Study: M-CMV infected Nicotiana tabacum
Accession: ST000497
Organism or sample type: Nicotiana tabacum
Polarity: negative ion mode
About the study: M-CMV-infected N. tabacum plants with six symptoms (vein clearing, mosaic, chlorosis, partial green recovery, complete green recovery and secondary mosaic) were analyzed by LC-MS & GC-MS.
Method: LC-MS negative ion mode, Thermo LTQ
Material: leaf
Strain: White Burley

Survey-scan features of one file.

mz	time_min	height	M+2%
633.4	5.06	9.3e2	-
802.5	5.06	7.5e2	-
523.3	5.07	5.4e3	-
287.3	5.07	5.1e3	-
254.6	5.07	3.1e3	-
953.9	5.07	2.1e3	-
499.3	5.07	1.6e3	-
651.4	5.07	1.5e3	-
414.5	5.07	1.2e3	-
652.5	5.07	1.0e3	-
224.2	5.07	8.8e2	-
617.4	5.07	8.2e2	-
220.3	5.07	8.1e2	-
280.4	5.07	4.1e3	-
247.2	5.07	2.8e3	-
478.5	5.07	1.6e3	-
424.4	5.07	1.1e3	-
520.6	5.07	1.1e3	-
261.2	5.07	1.1e3	-
479.4	5.07	1.0e3	-
110.2	5.07	9.0e2	-
705.4	5.07	8.5e2	-
511.4	5.07	8.0e2	-
409.1	5.08	6.7e3	-
551.2	5.08	3.2e3	-
635.1	5.08	3.1e3	-
180.1	5.08	2.9e3	-
181.1	5.08	2.6e3	-
561.3	5.08	9.5e2	-
593.2	5.09	4.3e3	-
482.3	5.09	4.1e3	-
257.3	5.09	3.4e3	-
566.9	5.09	3.3e3	-
627.5	5.09	1.4e3	-
628.6	5.09	1.0e3	-
588.4	5.09	9.9e2	-
498.8	5.09	9.7e2	-
672.8	5.09	9.5e2	-
637.4	5.09	9.4e2	-
204.5	5.09	8.5e2	-
592.5	5.09	8.1e2	-
697.0	5.10	3.6e3	-
328.5	5.10	1.8e3	-
696.4	5.10	1.5e3	-
530.7	5.10	1.4e3	-
459.3	5.10	1.3e3	-
500.5	5.10	1.1e3	-
931.2	5.10	1.1e3	-
434.5	5.10	1.0e3	-
649.7	5.10	9.9e2	-
687.6	5.10	8.4e2	-
509.3	5.10	7.7e2	-
335.2	5.11	5.9e3	-
545.3	5.11	4.0e3	30
791.5	5.11	3.2e3	-
704.7	5.11	1.0e3	-
568.5	5.11	9.2e2	-
508.7	5.11	8.0e2	-
557.5	5.11	7.3e2	-
392.7	5.11	2.1e3	-
408.3	5.11	2.1e3	-
440.5	5.11	2.0e3	-
858.7	5.11	1.9e3	-
400.3	5.11	1.7e3	-
388.4	5.11	1.4e3	-
987.3	5.11	1.3e3	-
326.4	5.11	1.3e3	-
426.4	5.11	1.2e3	-
456.6	5.11	1.2e3	-
363.3	5.11	1.2e3	-
544.4	5.11	1.1e3	-
668.4	5.11	1.0e3	-
713.8	5.11	9.9e2	-
793.5	5.11	9.3e2	-
657.0	5.11	8.1e2	-
955.2	5.11	7.4e2	-
428.4	5.12	3.8e3	-
501.3	5.12	3.6e3	-
320.5	5.12	1.4e3	-
549.3	5.12	1.2e3	-
725.3	5.12	9.3e2	-
322.3	5.13	5.5e3	-
354.3	5.13	1.5e3	-
583.5	5.13	1.3e3	-
825.3	5.13	1.1e3	-
427.4	5.13	1.1e3	-
495.5	5.13	9.9e2	-
798.5	5.13	9.6e2	-
323.3	5.14	5.1e3	-
377.3	5.14	3.1e3	-
237.2	5.14	2.9e3	-
714.9	5.14	1.3e3	-
821.4	5.14	1.3e3	-
521.4	5.14	1.1e3	-
625.1	5.14	1.0e3	-
266.2	5.14	9.9e2	-
865.2	5.14	8.5e2	-
364.2	5.14	7.1e2	-
206.4	5.14	3.9e3	-
619.1	5.14	3.6e3	-
524.9	5.14	2.1e3	-
635.5	5.14	1.4e3	-
464.4	5.14	1.3e3	-
390.4	5.14	1.2e3	-
611.4	5.14	8.8e2	-
524.3	5.14	8.5e2	-
722.1	5.14	8.4e2	-
703.3	5.14	7.2e2	-
700.2	5.15	7.0e3	-
288.3	5.15	5.5e3	-
621.2	5.15	4.2e3	-
215.2	5.15	3.3e3	-
624.5	5.15	1.4e3	-
813.7	5.15	1.3e3	-
543.5	5.15	1.2e3	-
478.7	5.15	8.8e2	-
832.6	5.15	7.9e2	-
275.3	5.15	7.8e2	-
483.3	5.16	3.0e3	-
342.4	5.16	2.5e3	-
672.5	5.16	1.5e3	-
306.4	5.16	1.4e3	-
350.7	5.16	1.1e3	-
249.3	5.17	4.8e3	-
627.4	5.17	2.8e3	-
628.4	5.17	2.2e3	-
378.3	5.17	1.4e3	-
376.6	5.17	1.2e3	-
633.7	5.17	1.1e3	-
536.4	5.17	1.0e3	-
522.5	5.17	7.5e2	-
485.4	5.18	2.2e3	-
685.6	5.18	9.0e2	-
258.3	5.18	7.9e2	-
618.6	5.18	2.4e3	-
886.5	5.18	2.3e3	-
858.5	5.18	1.8e3	-
773.5	5.18	1.6e3	-
844.6	5.18	1.1e3	-
350.4	5.18	9.9e2	-
545.6	5.18	8.7e2	-
203.1	5.18	8.3e2	-
613.4	5.19	3.9e3	29
268.3	5.19	3.7e3	-
355.3	5.19	3.1e3	-
411.3	5.19	2.6e3	-
689.4	5.19	2.0e3	-
487.5	5.19	1.3e3	-
743.6	5.19	1.2e3	-
921.6	5.20	5.7e3	-
324.4	5.20	2.4e3	-
402.6	5.20	2.0e3	-
595.2	5.20	1.7e3	-
737.6	5.20	1.2e3	-
539.5	5.20	1.0e3	-
715.5	5.20	1.0e3	-
351.3	5.21	7.2e3	-
264.3	5.21	6.5e3	-
412.4	5.21	5.8e3	-
265.3	5.21	4.6e3	-
382.5	5.21	4.2e3	-
396.6	5.21	3.9e3	-
727.5	5.21	3.2e3	-
474.7	5.21	2.9e3	-
443.5	5.21	2.8e3	-
887.1	5.21	2.8e3	-
671.4	5.21	2.6e3	-
827.2	5.21	2.3e3	-
454.3	5.21	1.7e3	-
442.5	5.21	1.5e3	-
681.4	5.21	1.5e3	-
452.3	5.21	1.5e3	-
763.5	5.21	1.4e3	-
86.0	5.21	1.4e3	-
612.7	5.21	1.3e3	-
673.5	5.21	1.2e3	-
538.6	5.21	1.2e3	-
664.7	5.21	9.4e2	-
238.2	5.21	8.3e2	-
193.2	5.21	7.4e3	-
691.4	5.21	7.0e3	-
395.4	5.21	6.6e3	-
579.2	5.21	3.9e3	-
697.6	5.21	2.7e3	-
690.8	5.21	1.9e3	-
756.9	5.21	1.7e3	-
581.3	5.21	1.2e3	-
488.6	5.21	1.1e3	-
585.4	5.21	9.5e2	-
741.5	5.22	4.5e3	-
648.9	5.22	3.6e3	-
695.6	5.22	3.3e3	-
451.4	5.22	2.1e3	-
670.8	5.22	1.3e3	-
304.4	5.22	1.3e3	-
797.5	5.22	1.2e3	-
835.5	5.22	7.9e2	-
204.4	5.22	7.6e2	-
197.1	5.23	5.7e3	-
696.9	5.23	2.8e3	-
709.3	5.23	2.5e3	-
326.6	5.23	2.2e3	-
477.5	5.23	1.5e3	-
884.6	5.23	1.4e3	-
302.4	5.23	8.3e2	-
341.3	5.24	6.6e3	-
282.4	5.24	5.5e3	-
287.3	5.24	4.6e3	-
369.4	5.24	4.5e3	-
256.3	5.24	3.5e3	-
354.9	5.24	2.7e3	-
537.1	5.24	2.5e3	-
212.3	5.24	2.2e3	-
425.4	5.24	1.9e3	-
645.0	5.24	1.7e3	-
467.5	5.24	1.6e3	-
368.4	5.24	1.3e3	-
462.5	5.24	1.3e3	-
694.6	5.24	1.2e3	-
807.7	5.24	1.2e3	-
870.7	5.24	1.2e3	-
493.5	5.24	1.0e3	-
941.4	5.24	9.7e2	-
722.8	5.24	9.1e2	-
508.3	5.24	9.1e2	-
752.6	5.24	8.2e2	-
221.3	5.25	6.4e3	-
709.6	5.25	5.1e3	-
270.3	5.25	4.5e3	-
643.0	5.25	3.6e3	-
211.2	5.25	2.5e3	-
407.4	5.25	2.3e3	-
704.6	5.25	2.2e3	-
727.8	5.25	1.6e3	-
364.5	5.25	1.4e3	-
220.3	5.25	1.4e3	-
400.3	5.25	1.3e3	-
631.4	5.25	1.2e3	-
430.3	5.25	1.1e3	-
667.5	5.25	2.1e3	-
479.5	5.25	1.8e3	-
702.2	5.25	1.7e3	-
552.4	5.25	1.2e3	-
625.3	5.25	1.1e3	-
473.5	5.26	4.3e3	-
912.7	5.26	4.0e3	-
398.4	5.26	2.7e3	-
513.5	5.26	2.5e3	-
336.4	5.26	2.2e3	-
723.5	5.26	1.9e3	-
390.0	5.26	1.8e3	-
236.3	5.26	1.2e3	-
490.4	5.26	1.2e3	-
142.2	5.26	1.2e3	-
208.2	5.26	1.1e3	-
549.4	5.26	1.1e3	-
466.5	5.26	8.6e2	-
607.6	5.26	8.2e2	-
529.3	5.27	4.9e3	-
384.6	5.27	3.7e3	-
635.5	5.27	2.8e3	-
677.1	5.27	2.3e3	-
724.6	5.27	1.9e3	-
481.4	5.27	1.4e3	-
679.3	5.27	1.4e3	-
480.5	5.27	1.1e3	-
210.2	5.27	9.2e2	-
456.6	5.28	4.3e3	-
172.4	5.28	3.1e3	-
409.2	5.28	2.7e3	-
128.1	5.28	1.9e3	-
519.4	5.28	1.7e3	-
421.3	5.28	1.4e3	-
693.0	5.28	1.4e3	-
478.6	5.28	1.2e3	-
496.7	5.28	1.1e3	-
502.6	5.28	9.7e2	-
359.3	5.28	4.6e3	-
198.4	5.28	4.3e3	-
109.0	5.28	2.9e3	-
340.2	5.28	2.9e3	-
491.5	5.28	1.5e3	-
504.6	5.28	1.5e3	-
509.2	5.28	1.5e3	-
641.6	5.28	1.3e3	-
510.5	5.28	9.7e2	-
859.2	5.29	5.2e3	-
415.3	5.29	5.2e3	-
697.5	5.29	3.6e3	-
111.0	5.29	3.5e3	-
308.3	5.29	3.1e3	-
759.5	5.29	2.9e3	-
651.7	5.29	1.8e3	-
930.0	5.29	1.6e3	-
232.2	5.29	1.2e3	-
889.4	5.29	1.2e3	-
675.2	5.30	6.5e3	-
885.3	5.30	5.7e3	-
287.4	5.30	4.0e3	-
460.4	5.30	2.4e3	-
160.3	5.30	2.3e3	-
655.4	5.30	2.3e3	-
960.7	5.30	1.4e3	-
941.5	5.30	4.9e3	-
674.8	5.30	4.7e3	-
710.1	5.30	4.0e3	-
460.0	5.30	2.9e3	-
944.5	5.30	1.3e3	-
355.2	5.31	6.5e3	-
138.0	5.31	4.1e3	-
398.6	5.31	4.0e3	-
887.4	5.31	3.8e3	-
682.1	5.31	3.3e3	-
740.7	5.31	2.9e3	-
292.4	5.31	2.8e3	-
612.6	5.31	2.4e3	-
350.3	5.31	2.0e3	-
644.6	5.31	2.0e3	-
721.9	5.31	1.7e3	-
573.4	5.31	1.5e3	-
727.5	5.31	1.5e3	-
423.5	5.31	1.3e3	-
174.1	5.31	1.3e3	-
244.2	5.32	2.7e3	-
439.5	5.32	2.5e3	-
120.1	5.32	2.1e3	-
473.5	5.33	7.2e3	-
859.5	5.33	6.0e3	-
352.3	5.33	5.6e3	-
932.2	5.33	4.9e3	-
375.3	5.33	4.6e3	-
675.5	5.33	4.6e3	-
656.9	5.33	4.6e3	-
772.5	5.33	3.9e3	-
387.2	5.33	3.7e3	-
587.6	5.33	3.6e3	-
182.3	5.33	2.8e3	-
453.3	5.33	2.7e3	-
787.7	5.33	2.6e3	-
483.5	5.33	2.4e3	-
497.5	5.33	6.7e3	-
415.2	5.33	5.9e3	-
942.5	5.33	5.1e3	-
822.8	5.33	5.1e3	-
274.0	5.33	4.5e3	-
175.2	5.33	4.1e3	-
692.4	5.33	3.7e3	-
973.9	5.33	3.5e3	-
356.5	5.33	3.2e3	-
116.2	5.33	3.2e3	-
542.7	5.33	2.8e3	-
363.4	5.33	2.8e3	-
876.3	5.33	2.7e3	-
639.4	5.33	2.5e3	-
822.0	5.33	2.3e3	-
476.5	5.33	2.3e3	-
694.4	5.33	2.1e3	-
435.4	5.33	1.7e3	-
957.3	5.33	1.7e3	-
400.2	5.34	7.4e3	-
390.6	5.34	6.6e3	-
773.8	5.34	6.4e3	-
379.3	5.34	5.2e3	-
399.2	5.34	5.2e3	-
833.5	5.34	4.7e3	-
905.2	5.34	4.2e3	-
955.2	5.34	3.9e3	-
951.4	5.34	3.7e3	-
487.2	5.34	3.2e3	-
897.9	5.34	3.2e3	-
207.2	5.34	2.8e3	-
673.7	5.34	2.5e3	-
970.8	5.34	2.1e3	-
317.4	5.35	5.2e3	-
144.2	5.35	4.2e3	-
672.7	5.35	2.5e3	-
525.4	5.35	2.3e3	-
531.3	5.35	1.4e3	-
539.5	5.35	7.1e3	-
541.6	5.35	6.0e3	-
211.3	5.35	5.7e3	-
599.5	5.35	4.1e3	-
699.3	5.35	2.5e3	-
739.8	5.35	2.2e3	-
128.2	5.35	1.6e3	-
903.6	5.35	1.5e3	-
264.4	5.36	3.4e3	-
169.1	5.36	1.9e3	-
156.1	5.36	1.6e3	-
744.8	5.36	1.4e3	-
323.3	5.37	6.4e3	-
845.4	5.37	5.7e3	-
371.3	5.37	5.7e3	-
393.7	5.37	4.8e3	-
503.4	5.37	3.0e3	-
688.7	5.37	2.9e3	-
958.9	5.37	2.7e3	-
493.4	5.37	1.9e3	-
515.1	5.37	1.8e3	-
580.6	5.37	1.5e3	-
